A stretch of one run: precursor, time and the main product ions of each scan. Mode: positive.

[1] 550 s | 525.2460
Big peaks (above 20% of base peak): [210.0866]
Mid-size peaks (5-20%): [110.0332 / 123.0431 / 138.0661 / 211.0929 / 309.1315 / 311.1460]
Small peaks (below 5%): [110.0426 / 238.1172 / 310.1336 / 312.1595]

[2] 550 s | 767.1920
Big peaks (above 20% of base peak): [207.0666 / 355.0821 / 767.1972]
Mid-size peaks (5-20%): [149.0230 / 297.0417 / 356.0845]
Small peaks (below 5%): [247.1019 / 339.0913 / 356.0978 / 395.1108 / 413.1263 / 746.5646 / 749.8493]

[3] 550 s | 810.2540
Big peaks (above 20% of base peak): [207.0659 / 215.0924 / 413.1239 / 414.1266 / 619.1829 / 627.2089]
Mid-size peaks (5-20%): [229.0493 / 230.0505 / 421.1488 / 541.1789 / 620.1815 / 620.2148 / 628.2117]
Small peaks (below 5%): [149.0265 / 157.0513 / 208.0631 / 216.0978 / 230.0607 / 324.1614 / 335.1050 / 335.1253 / 355.0871 / 363.1104 / 422.1595 / 461.1489 / 494.2516 / 561.1394 / 569.1682 / 570.1940 / 622.1956 / 627.2349 / 628.1932 / 775.2101 / 775.2422 / 776.2172 / 793.4832]

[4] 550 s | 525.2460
Big peaks (above 20% of base peak): [210.0861]
Mid-size peaks (5-20%): [110.0343 / 123.0407 / 211.0913 / 309.1320 / 311.1501]
Small peaks (below 5%): [123.0490 / 138.0652 / 312.1533 / 425.2169]

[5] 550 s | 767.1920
Big peaks (above 20% of base peak): [355.0812 / 767.2006]
Mid-size peaks (5-20%): [149.0188 / 149.0263 / 171.0453 / 189.0564 / 207.0579 / 207.0704 / 297.0427 / 356.0854 / 395.1218 / 413.1324]
Small peaks (below 5%): [117.0867 / 208.0769 / 413.1197 / 455.1243 / 503.2085 / 685.2833 / 705.9698]

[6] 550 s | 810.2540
Big peaks (above 20% of base peak): [207.0686 / 215.0923 / 413.1243 / 414.1263 / 421.1534 / 619.1835]
Mid-size peaks (5-20%): [149.0240 / 157.0515 / 207.0555 / 207.0771 / 215.1047 / 229.0474 / 413.1509 / 422.1614 / 620.1787 / 620.2000 / 627.2014 / 627.2216 / 628.1998 / 628.2271 / 747.2214 / 775.2190]
Small peaks (below 5%): [157.0441 / 158.0497 / 162.1300 / 208.0637 / 208.0787 / 230.0522 / 541.1757 / 569.1605 / 708.3746 / 738.3620 / 747.2659 / 775.2653 / 776.2221]

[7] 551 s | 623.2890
Big peaks (above 20% of base peak): [429.1793 / 541.9317]

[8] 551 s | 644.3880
Big peaks (above 20% of base peak): [69.0731 / 87.0444 / 133.0808 / 161.1199 / 168.8662 / 257.2279 / 295.1803 / 343.2410 / 357.1479 / 372.2584 / 412.2569 / 435.2509 / 450.4636 / 452.6882 / 463.7943 / 478.2875 / 482.3831 / 503.7079 / 516.2202 / 583.3554 / 598.1411 / 598.2575 / 609.8521 / 623.3535 / 626.4191 / 627.3511 / 632.4361 / 636.3730]

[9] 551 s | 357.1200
Big peaks (above 20% of base peak): [88.0406 / 93.0684 / 121.0986 / 135.1108 / 135.1285 / 147.0969 / 173.1294 / 178.1584 / 191.1456 / 192.1499 / 242.1650 / 258.0817 / 265.1825 / 276.2547 / 276.2718 / 283.2771 / 298.2841 / 302.2549 / 312.2913 / 317.1913 / 317.2098 / 321.2357 / 328.1853 / 329.2193]
Mid-size peaks (5-20%): [100.1107 / 107.0827 / 120.0681 / 137.1397 / 144.0940 / 164.0452 / 259.0994 / 273.1135 / 285.1595 / 300.1675 / 312.3183 / 340.3648]

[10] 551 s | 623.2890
Big peaks (above 20% of base peak): [86.0643 / 370.1230 / 495.0962]

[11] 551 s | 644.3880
Big peaks (above 20% of base peak): [123.0860 / 147.1035 / 157.1017 / 191.1292 / 207.0732 / 271.1433 / 278.1787 / 279.1013 / 308.1818 / 324.8846 / 333.1852 / 399.1141 / 438.1844 / 453.1477 / 454.1739 / 454.2683 / 465.6591 / 477.2229 / 484.3278 / 486.1936 / 497.2960 / 519.3664 / 542.2728 / 585.2742 / 593.3748 / 594.8751 / 601.2854 / 626.3765 / 627.3930 / 627.4135]

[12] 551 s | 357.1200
Big peaks (above 20% of base peak): [71.0913 / 88.0452 / 98.0719 / 112.1083 / 117.0729 / 121.0630 / 124.1173 / 125.1302 / 135.1248 / 142.0329 / 142.9655 / 145.0688 / 145.1007 / 149.0270 / 153.0651 / 161.0642 / 173.1298 / 174.1334 / 174.1405 / 176.0569 / 185.0657 / 185.0862 / 204.1376 / 229.1406 / 231.1149 / 234.1442 / 241.1458 / 263.2163 / 276.2586 / 281.0902 / 284.1483 / 296.0912 / 317.1924 / 318.2047 / 340.3128 / 346.1087]

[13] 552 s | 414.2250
Big peaks (above 20% of base peak): [189.1233 / 207.0690 / 264.1827 / 298.0459 / 320.2044 / 333.2565 / 356.0781 / 358.2041 / 373.6790]
Mid-size peaks (5-20%): [97.0702 / 109.0230 / 110.0369 / 113.0615 / 133.0868 / 138.1356 / 149.0243 / 151.1141 / 169.1110 / 208.0798 / 234.0837 / 241.1339 / 248.1647 / 275.2038 / 287.0879 / 297.0577 / 325.1584 / 332.2424 / 333.2810 / 340.1909 / 355.2656 / 357.2682 / 371.2795 / 373.1767 / 373.2640 / 386.2779 / 399.2099]

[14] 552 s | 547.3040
Big peaks (above 20% of base peak): [278.1762]
Mid-size peaks (5-20%): [103.0399 / 103.0760 / 279.1806 / 322.2037]
Small peaks (below 5%): [125.0479 / 147.0653 / 294.2374 / 323.1940 / 366.2232 / 366.2367 / 367.2370 / 410.2603 / 411.2620]

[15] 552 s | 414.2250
Big peaks (above 20% of base peak): [97.0645 / 117.0746 / 119.0842 / 120.0759 / 127.1483 / 134.0322 / 135.1249 / 146.0854 / 147.0778 / 149.0277 / 150.0271 / 185.1393 / 189.0511 / 190.0551 / 203.1469 / 207.0629 / 248.1748 / 258.1914 / 275.1183 / 298.0373 / 298.0499 / 299.0577 / 315.1858 / 316.1040 / 320.1924 / 320.2165 / 329.1161 / 332.2311 / 353.7252 / 356.0836 / 358.1994 / 373.1104 / 373.1269 / 373.2354 / 373.2772 / 374.2502]

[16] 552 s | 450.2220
Big peaks (above 20% of base peak): [183.1847 / 225.1247 / 226.1061 / 234.1564 / 242.1226 / 295.1761 / 312.1639 / 333.0991 / 368.2298 / 369.1528 / 378.2281 / 409.1990 / 415.2505]
Mid-size peaks (5-20%): [83.0898 / 93.0665 / 140.1140 / 149.0246 / 149.1044 / 171.0743 / 177.1638 / 180.1020 / 182.1221 / 243.0828 / 265.1604 / 287.2080 / 305.2752 / 319.1831 / 337.1884 / 339.3171 / 356.2715 / 368.2859 / 372.1601 / 379.2912 / 387.2383 / 409.2231 / 418.1578]

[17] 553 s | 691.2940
Big peaks (above 20% of base peak): [357.1508]
Mid-size peaks (5-20%): [358.1523]

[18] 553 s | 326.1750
Big peaks (above 20% of base peak): [150.0922 / 226.1267 / 232.1689]
Mid-size peaks (5-20%): [121.0313 / 122.0630 / 122.0999 / 135.0797 / 151.0920 / 153.0931 / 179.0889 / 193.1026 / 221.0953 / 227.1273 / 232.1832 / 233.1766 / 244.1311 / 248.1137]
Small peaks (below 5%): [78.9885 / 95.0560 / 97.0998 / 119.0811 / 145.0986 / 145.1079 / 159.0808 / 203.0661 / 208.0916 / 209.0955 / 209.1452 / 210.0974 / 221.1330 / 223.1068 / 233.1879 / 239.1447 / 255.2367 / 268.1941 / 270.1896]

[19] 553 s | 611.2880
Big peaks (above 20% of base peak): [89.0585 / 118.0469 / 133.0942 / 163.0831 / 181.1240 / 208.1460 / 265.1022 / 309.1259 / 329.1782 / 332.2128 / 341.2877 / 372.2070 / 403.2442 / 433.7359 / 438.2937 / 440.3219 / 442.3379 / 470.9247 / 483.2748 / 491.0535 / 491.2759 / 500.3128 / 512.2635 / 525.2916 / 560.3250 / 565.3495 / 590.3922 / 593.8906 / 594.4828 / 605.2827]

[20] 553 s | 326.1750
Big peaks (above 20% of base peak): [150.0898 / 150.0973 / 151.1040 / 174.0943 / 193.0999 / 226.1223 / 232.1695 / 308.2488]
Mid-size peaks (5-20%): [105.0701 / 133.0768 / 139.0128 / 139.0701 / 141.0433 / 147.1169 / 149.1313 / 152.0563 / 157.0641 / 158.0903 / 178.0764 / 181.1245 / 183.0850 / 188.7999 / 198.2266 / 207.0730 / 211.1006 / 212.0998 / 217.1149 / 221.1035 / 221.1329 / 226.1125 / 231.1266 / 252.0987 / 267.2177 / 281.0909 / 286.1876 / 308.2290]

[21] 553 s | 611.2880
Big peaks (above 20% of base peak): [103.0823 / 158.0937 / 169.1040 / 185.1094 / 207.0679 / 210.0880 / 244.9568 / 262.1261 / 270.2955 / 287.1016 / 295.3652 / 297.1865 / 303.1374 / 306.1331 / 327.2214 / 334.2986 / 375.2636 / 378.1638 / 390.2206 / 417.2432 / 454.2659 / 457.2303 / 464.2476 / 473.2346 / 495.8816 / 505.2467 / 529.2156 / 548.1886 / 554.1907 / 560.7362 / 577.3292 / 582.2520 / 593.2984 / 595.4633]

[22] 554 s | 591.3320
Big peaks (above 20% of base peak): [278.1765]
Mid-size peaks (5-20%): [103.0416 / 191.0908 / 279.1836 / 322.2025 / 366.2253 / 410.2484]
Small peaks (below 5%): [133.0831 / 235.1176 / 279.1688 / 322.2143 / 366.2376 / 367.2306 / 528.3183 / 574.3254]

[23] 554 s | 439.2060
Big peaks (above 20% of base peak): [357.1478]
Mid-size peaks (5-20%): [358.1522]

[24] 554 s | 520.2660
Big peaks (above 20% of base peak): [426.2440]
Mid-size peaks (5-20%): [379.2134 / 427.2472 / 505.2649]
Small peaks (below 5%): [332.1991 / 347.1864 / 351.1328 / 380.2250]

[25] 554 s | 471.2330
Big peaks (above 20% of base peak): [149.0227 / 189.0560 / 190.0578 / 207.0670 / 297.0410 / 319.1947 / 349.1326 / 349.1452 / 355.0845 / 355.0968 / 413.1353]
Mid-size peaks (5-20%): [143.0502 / 149.0332 / 150.0935 / 185.1351 / 231.1324 / 231.1805 / 241.1637 / 247.1001 / 259.1295 / 259.1707 / 259.1918 / 287.1672 / 291.1926 / 298.0406 / 339.1039 / 347.2058 / 351.2282 / 352.2340 / 356.0811 / 375.0729 / 379.2162 / 390.2275 / 413.1171 / 414.1256 / 425.3287]

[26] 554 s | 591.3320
Big peaks (above 20% of base peak): [278.1759]
Mid-size peaks (5-20%): [103.0399 / 103.0779 / 279.1770 / 322.1997 / 363.2204 / 366.2264 / 574.3209]
Small peaks (below 5%): [89.0588 / 117.0754 / 122.0934 / 133.0863 / 147.1013 / 191.0974 / 366.2495 / 367.2356 / 410.2491 / 411.2668 / 528.3179 / 571.8096]

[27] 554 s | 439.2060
Big peaks (above 20% of base peak): [357.1478]
Mid-size peaks (5-20%): [358.1530]

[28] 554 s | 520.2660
Big peaks (above 20% of base peak): [426.2426 / 427.2495]
Mid-size peaks (5-20%): [351.1328 / 379.2107 / 505.2577]
Small peaks (below 5%): [332.2041 / 347.1891 / 351.2144 / 392.1561]

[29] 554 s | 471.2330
Big peaks (above 20% of base peak): [149.0271 / 189.0549 / 207.0627 / 207.0724 / 260.1847 / 297.0355 / 297.0505 / 349.1354 / 355.0805]
Mid-size peaks (5-20%): [107.0542 / 149.0981 / 150.0231 / 161.1350 / 189.0429 / 190.0693 / 208.0661 / 208.0759 / 241.1688 / 245.1487 / 247.0983 / 247.1972 / 259.1649 / 265.1132 / 275.1338 / 287.1637 / 291.1934 / 319.1838 / 319.1983 / 320.1955 / 338.2275 / 347.1828 / 351.2119 / 352.2174 / 356.0823 / 399.7442 / 413.1307]

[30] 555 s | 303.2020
Big peaks (above 20% of base peak): [93.0702 / 95.0885 / 107.0861 / 109.1010 / 119.0846 / 121.1049 / 123.1163 / 131.0873 / 135.1189 / 145.1015 / 147.1179 / 157.1053 / 159.1175 / 159.1272 / 161.1348 / 175.1505]
Mid-size peaks (5-20%): [95.0941 / 105.0669 / 105.0749 / 121.0966 / 133.1008 / 171.1194 / 171.1283 / 173.1416 / 177.1312 / 199.1504 / 211.1572 / 215.1549 / 229.1619 / 243.2068 / 245.2103 / 247.1759 / 257.2316 / 285.1502 / 285.2193 / 285.2334]

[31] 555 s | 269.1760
Big peaks (above 20% of base peak): [93.0687 / 107.0863 / 109.1044 / 132.0676 / 132.0873 / 133.0901 / 151.0645 / 158.1026 / 165.0676 / 167.0948 / 174.0957 / 185.1226 / 185.1303 / 186.0917 / 195.1214 / 198.1287 / 199.1390 / 200.1052 / 236.1509 / 252.1831 / 254.1273]
Mid-size peaks (5-20%): [55.0567 / 109.0701 / 119.0199 / 141.0804 / 165.0806 / 197.0841 / 198.0968 / 200.1421 / 206.1714 / 211.0873 / 222.1282 / 226.1122 / 229.1643 / 252.1664 / 255.1581]

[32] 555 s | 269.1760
Big peaks (above 20% of base peak): [67.0547 / 91.0555 / 93.0646 / 93.0726 / 105.0741 / 107.0874 / 115.0614 / 123.1143 / 129.0683 / 141.0721 / 152.0639 / 153.0751 / 166.0796 / 167.0867 / 180.0917 / 184.1151 / 184.1218 / 185.1260 / 188.1121 / 193.1029 / 194.1103 / 195.1127 / 198.0878 / 199.1434 / 200.1092 / 200.1193 / 210.1433 / 212.1420 / 214.1152 / 214.1262 / 228.1378 / 251.1476 / 252.1756 / 253.0917 / 254.1018 / 255.1142]

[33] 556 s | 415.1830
Big peaks (above 20% of base peak): [297.2796]
Small peaks (below 5%): [253.2020 / 333.1605]

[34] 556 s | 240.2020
Big peaks (above 20% of base peak): [158.1540]
Mid-size peaks (5-20%): [88.0756 / 102.0910 / 159.1584]
Small peaks (below 5%): [116.1084]

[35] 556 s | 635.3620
Big peaks (above 20% of base peak): [103.0380 / 278.1755 / 278.1900]
Mid-size peaks (5-20%): [117.0961 / 205.2016 / 207.1231 / 235.1114 / 235.1252 / 279.1403 / 279.1735 / 322.1958 / 322.2097 / 366.2217 / 366.2340 / 384.2507 / 410.2469 / 410.2685 / 516.3302 / 611.9003 / 618.3463 / 635.3705]
Small peaks (below 5%): [103.0729 / 175.0950 / 178.0881 / 191.0889 / 194.0337 / 207.0675 / 243.1615 / 251.1507 / 279.1887 / 313.7372 / 357.1543 / 389.2303 / 411.2659 / 468.2973 / 618.3016]

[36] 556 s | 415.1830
Big peaks (above 20% of base peak): [297.2796]
Mid-size peaks (5-20%): [333.1618]
Small peaks (below 5%): [253.2043]

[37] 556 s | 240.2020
Big peaks (above 20% of base peak): [88.0765 / 158.1542]
Mid-size peaks (5-20%): [102.0913 / 159.1582]

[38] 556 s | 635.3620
Big peaks (above 20% of base peak): [103.0382 / 117.0937 / 207.0698 / 278.1728 / 278.1885 / 322.1947 / 410.2628 / 618.3600 / 635.3613]
Mid-size peaks (5-20%): [101.0985 / 103.0447 / 104.0375 / 112.1118 / 123.0732 / 139.8193 / 175.1439 / 177.1103 / 189.0998 / 191.0957 / 251.1564 / 279.1840 / 294.2170 / 322.2078 / 326.3257 / 341.0906 / 343.2465 / 357.1405 / 357.1575 / 366.2247 / 468.2880 / 524.6467 / 557.4277 / 617.4235]

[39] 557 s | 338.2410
Big peaks (above 20% of base peak): [109.1025 / 137.0980 / 155.1086 / 238.1804]
Mid-size peaks (5-20%): [83.0860 / 95.0894 / 97.0718 / 100.1119 / 111.1147 / 112.1176 / 119.0842 / 136.1198 / 154.1259 / 165.0916 / 182.1162 / 193.1729 / 236.1950 / 236.2058 / 238.1900 / 256.1429 / 320.2713]
Small peaks (below 5%): [93.0744 / 123.0865 / 126.1405 / 173.1001 / 184.1099 / 193.1589 / 204.1393 / 210.1914 / 221.1437 / 237.2032 / 239.1785 / 256.9644 / 292.2422 / 307.1575 / 320.2566]

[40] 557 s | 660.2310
Big peaks (above 20% of base peak): [207.0662 / 336.0874]
Mid-size peaks (5-20%): [149.0246 / 188.0687 / 188.0782 / 288.1627 / 413.1290 / 436.1797 / 494.2207]
Small peaks (below 5%): [177.1676 / 208.0681 / 208.0789 / 230.1141 / 289.1676 / 306.1707 / 337.0961 / 355.0906 / 394.1248 / 394.1490 / 542.1429 / 563.3962 / 606.3752 / 619.3382 / 642.2269]

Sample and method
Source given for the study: cover crops
Study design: Root exudates of about 19 cover crop species were profiled by untapped LC-MS/MS in data-dependent acquisition mode. Each species has about three replicates, alongside pooled QC and blank samples. The design supports comparing exudate profiles between species.
Preparation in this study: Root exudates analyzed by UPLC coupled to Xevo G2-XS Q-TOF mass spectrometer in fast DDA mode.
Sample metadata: material: root exudate
Title: CoverCrop RootExudates LCMS/MS DDA
Repository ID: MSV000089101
